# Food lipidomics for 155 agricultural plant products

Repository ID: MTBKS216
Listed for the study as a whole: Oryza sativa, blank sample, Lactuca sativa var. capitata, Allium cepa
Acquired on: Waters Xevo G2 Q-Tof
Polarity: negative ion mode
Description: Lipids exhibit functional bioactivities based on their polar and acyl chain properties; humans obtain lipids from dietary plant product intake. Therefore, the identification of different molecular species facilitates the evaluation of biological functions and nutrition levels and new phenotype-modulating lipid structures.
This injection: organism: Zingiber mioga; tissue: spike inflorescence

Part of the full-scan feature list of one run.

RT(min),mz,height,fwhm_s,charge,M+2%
6.94,645.5824,3.0e3,4,-,-
6.95,1108.8303,1.7e3,7,-,-
6.96,1447.9679,3.9e3,3,-,-
6.97,1448.9661,4.8e3,8,1,16
6.99,1447.9610,5.1e3,6,-,-
7.00,695.4655,1.5e3,10,-,-
7.04,176.8440,1.7e3,25,-,-
7.09,1037.7932,1.6e3,4,-,-
7.14,1063.8050,1.3e3,6,-,-
7.19,659.5990,4.7e3,5,1,-
7.21,685.6141,1.4e4,5,1,12
7.21,695.4657,1.6e3,12,-,-
7.21,1109.8486,1.2e3,2,-,-
7.23,1108.8322,1.7e3,6,-,-
7.29,178.8424,2.2e3,150,-,-
7.32,158.9757,1.3e3,20,-,-
7.35,100.9338,1.5e3,22,-,-
7.35,883.6705,1.6e3,6,1,-
7.36,615.5721,2.9e3,4,1,18
7.36,845.6995,2.1e3,4,1,-
7.36,507.5146,5.8e3,4,1,7
7.36,995.7871,2.2e3,5,1,28
7.38,616.5784,1.7e3,3,-,-
7.38,605.5867,1.2e3,5,-,-
7.39,641.5873,6.2e3,8,1,-
7.41,533.5300,5.0e3,5,1,9
7.41,695.4684,1.4e3,6,-,-
7.57,859.6669,1.2e3,5,-,-
7.58,180.8404,1.5e3,3,-,-
7.60,997.8033,4.5e3,5,-,-
7.61,987.7781,1.9e3,3,1,53
7.62,998.8100,2.9e3,4,1,-
7.63,158.9747,1.3e3,4,-,-
7.64,299.2029,1.2e3,7,-,-
7.69,1115.8650,1.2e3,4,-,-
7.70,671.4675,2.1e3,5,-,-
7.71,176.8409,1.6e3,3,-,-
7.72,1141.8819,1.7e3,4,-,-
7.79,990.7987,1.6e3,6,-,-
7.80,963.7779,2.0e3,5,1,66
